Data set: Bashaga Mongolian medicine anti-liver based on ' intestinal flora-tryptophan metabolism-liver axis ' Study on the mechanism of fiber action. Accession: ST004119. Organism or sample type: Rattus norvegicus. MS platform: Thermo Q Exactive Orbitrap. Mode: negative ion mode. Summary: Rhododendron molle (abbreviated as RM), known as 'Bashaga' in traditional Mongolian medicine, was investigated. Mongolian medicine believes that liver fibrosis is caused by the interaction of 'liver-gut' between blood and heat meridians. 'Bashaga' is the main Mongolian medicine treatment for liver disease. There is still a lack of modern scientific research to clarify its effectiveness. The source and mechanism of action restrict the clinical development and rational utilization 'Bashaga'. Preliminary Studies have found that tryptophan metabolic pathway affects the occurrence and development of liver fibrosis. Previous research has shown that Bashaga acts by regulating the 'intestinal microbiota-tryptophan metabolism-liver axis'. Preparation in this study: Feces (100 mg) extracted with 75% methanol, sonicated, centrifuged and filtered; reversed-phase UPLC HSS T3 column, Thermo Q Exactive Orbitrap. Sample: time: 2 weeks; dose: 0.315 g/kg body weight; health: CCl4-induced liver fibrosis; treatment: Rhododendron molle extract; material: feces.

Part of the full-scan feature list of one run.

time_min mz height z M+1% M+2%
2.78 313.141 1.9e5 - - -
2.78 253.039 1.6e5 - - -
2.78 234.007 1.6e5 - - -
2.78 235.082 1.6e5 - - -
2.78 237.007 1.6e5 - - -
2.78 266.078 1.5e5 - - -
2.78 260.077 1.5e5 - - -
2.78 152.034 1.4e5 - - -
2.78 216.051 1.4e5 - - -
2.78 167.037 1.4e5 - - -
2.78 302.136 1.3e5 - - -
2.78 228.099 1.3e5 - - -
2.78 195.033 1.2e5 - - -
2.78 270.110 1.1e5 - - -
2.78 189.040 1.1e5 - - -
2.78 207.033 1.1e5 - - -
2.78 294.029 1.0e5 - - -
2.78 319.096 1.0e5 - - -
2.78 305.081 1.0e5 - - -
2.78 284.125 9.2e4 - - -
2.78 300.120 8.9e4 - - -
2.78 240.099 8.6e4 - - -
2.78 240.088 8.1e4 - - -
2.78 239.023 7.8e4 - - -
2.78 191.055 7.7e4 - - -
2.78 365.066 7.4e4 - - -
2.78 307.013 7.1e4 - - -
2.78 259.094 7.1e4 - - -
2.78 361.126 7.0e4 - - -
2.78 164.034 6.9e4 - - -
2.78 231.051 6.8e4 - - -
2.78 160.024 6.4e4 - - -
2.78 242.114 6.2e4 - - -
2.78 269.070 6.1e4 - - -
2.78 347.146 6.0e4 - - -
2.78 231.098 5.5e4 - - -
2.78 226.119 5.5e4 - - -
2.78 276.073 5.5e4 - - -
2.78 220.082 5.2e4 - - -
2.78 267.135 4.6e4 - - -
2.81 392.029 5.5e5 - - -
2.81 259.130 4.9e5 - - -
2.81 227.067 4.4e5 - - -
2.81 142.050 4.2e5 - - -
2.81 230.067 3.6e5 - - -
2.81 245.114 3.6e5 - - -
2.81 274.093 3.5e5 - - -
2.81 495.183 3.4e5 - - -
2.81 321.029 3.3e5 - - -
2.81 307.049 3.2e5 - - -
2.81 204.087 2.9e5 - - -
2.81 601.162 2.8e5 - - -
2.81 279.018 2.6e5 - - -
2.81 248.023 2.4e5 - - -
2.81 251.023 2.4e5 - - -
2.81 277.039 2.3e5 - - -
2.81 340.151 2.2e5 - - -
2.81 266.089 2.1e5 - - -
2.81 238.071 2.1e5 - - -
2.81 200.056 2.1e5 - - -
2.81 250.039 2.1e5 - - -
2.81 120.044 2.1e5 - - -
2.81 223.028 2.0e5 - - -
2.81 363.112 2.0e5 - - -
2.81 272.078 1.9e5 - - -
2.81 278.034 1.9e5 - - -
2.81 285.109 1.8e5 - - -
2.81 234.098 1.7e5 - - -
2.81 267.055 1.7e5 - - -
2.81 543.193 1.6e5 - - -
2.81 677.177 1.6e5 - - -
2.81 325.997 1.6e5 - - -
2.81 218.066 1.5e5 - - -
2.81 194.081 1.4e5 - - -
2.81 209.012 1.4e5 - - -
2.81 293.034 1.3e5 - - -
2.81 203.055 1.3e5 - - -
2.81 839.230 1.3e5 - - -
2.81 235.028 1.3e5 - - -
2.81 210.088 1.3e5 - - -
2.81 298.177 1.3e5 - - -
2.81 257.114 1.3e5 - - -
2.81 273.073 1.3e5 - - -
2.81 205.071 1.3e5 - - -
2.81 265.039 1.2e5 - - -
2.81 276.055 1.2e5 - - -
2.81 321.076 1.1e5 - - -
2.81 257.078 1.1e5 - - -
2.81 243.098 1.1e5 - - -
2.81 233.066 1.1e5 - - -
2.81 230.012 1.1e5 - - -
2.81 215.056 1.0e5 - - -
2.81 209.048 1.0e5 - - -
2.81 283.130 1.0e5 - - -
2.81 290.034 1.0e5 - - -
2.81 415.172 1.0e5 - - -
2.81 308.045 9.9e4 - - -
2.81 210.077 9.7e4 - - -
2.81 346.162 9.3e4 - - -
2.81 278.125 9.3e4 - - -
2.81 186.040 9.1e4 - - -
2.81 208.061 8.9e4 - - -
2.81 349.060 8.9e4 - - -
2.81 276.109 8.5e4 - - -
2.81 260.023 8.4e4 - - -
2.81 177.076 8.3e4 - - -
2.81 294.065 8.3e4 - - -
2.81 263.023 8.1e4 - - -
2.81 163.060 8.0e4 - - -
2.81 258.062 7.8e4 - - -
2.81 177.022 7.6e4 - - -
2.81 246.062 7.6e4 - - -
2.81 315.120 7.5e4 - - -
2.81 341.135 7.4e4 - - -
2.81 271.130 7.2e4 - - -
2.81 270.062 7.0e4 - - -
2.81 317.136 7.0e4 - - -
2.81 180.029 6.6e4 - - -
2.81 249.007 6.5e4 - - -
2.81 336.076 6.5e4 - - -
2.81 259.039 6.4e4 - - -
2.81 302.088 6.3e4 - - -
2.81 265.120 6.3e4 - - -
2.81 312.055 6.2e4 - - -
2.81 199.072 6.1e4 - - -
2.81 241.119 6.1e4 - - -
2.81 304.104 5.9e4 - - -
2.81 309.146 5.0e4 - - -
2.81 287.078 4.9e4 - - -
2.81 140.034 4.8e4 - - -
2.81 221.066 4.7e4 - - -
2.81 301.141 4.6e4 - - -
2.81 289.104 4.5e4 - - -
2.81 298.141 4.2e4 - - -
2.81 197.056 4.1e4 - - -
2.85 226.035 5.1e5 - - -
2.85 108.044 4.3e5 - - -
2.85 276.018 3.4e5 - - -
2.85 281.971 3.0e5 - - -
2.85 264.968 2.8e5 - - -
2.85 303.120 2.8e5 - - -
2.85 267.073 2.8e5 - - -
2.85 214.072 2.0e5 - - -
2.85 255.135 1.8e5 - - -
2.85 295.049 1.8e5 - - -
2.85 221.012 1.7e5 - - -
2.85 180.052 1.7e5 - - -
2.85 174.076 1.7e5 - - -
2.85 291.995 1.6e5 - - -
2.85 239.059 1.5e5 - - -
2.85 191.092 1.4e5 - - -
2.85 215.103 1.4e5 - - -
2.85 937.304 1.4e5 - - -
2.85 249.098 1.3e5 - - -
2.85 247.028 1.2e5 - - -
2.85 273.109 1.2e5 - - -
2.85 237.044 1.2e5 - - -
2.85 196.061 1.2e5 - - -
2.85 136.039 1.1e5 - - -
2.85 262.093 1.1e5 - - -
2.85 247.082 1.0e5 - - -
2.85 287.125 9.9e4 - - -
2.85 316.151 9.5e4 - - -
2.85 283.050 9.2e4 - - -
2.85 130.086 9.1e4 - - -
2.85 309.065 8.9e4 - - -
2.85 475.164 8.2e4 - - -
2.85 322.060 8.1e4 - - -
2.85 311.080 8.0e4 - - -
2.85 205.017 7.5e4 - - -
2.85 130.050 7.2e4 - - -
2.85 339.076 6.8e4 - - -
2.85 185.045 6.7e4 - - -
2.85 352.188 6.6e4 - - -
2.85 154.061 6.4e4 - - -
2.85 299.125 6.3e4 - - -
2.85 326.136 6.3e4 - - -
2.85 190.017 5.9e4 - - -
2.85 333.076 5.8e4 - - -
2.85 267.099 5.7e4 - - -
2.85 306.029 5.6e4 - - -
2.85 297.145 5.4e4 - - -
2.85 299.088 5.1e4 - - -
2.85 280.094 4.7e4 - - -
2.85 310.141 4.2e4 - - -
2.88 214.017 5.2e5 - - -
2.88 186.076 4.7e5 - - -
2.88 928.298 3.1e5 2 72 -
2.88 262.039 2.9e5 - - -
2.88 220.028 2.6e5 - - -
2.88 264.055 2.3e5 - - -
2.88 234.044 1.4e5 - - -
2.88 321.155 1.3e5 - - -
2.88 417.097 1.3e5 - - -
2.88 477.180 1.2e5 - - -
2.88 335.045 8.2e4 - - -
2.88 212.056 7.6e4 - - -
2.88 229.035 7.5e4 - - -
2.88 221.103 6.4e4 - - -
2.88 237.088 6.1e4 - - -
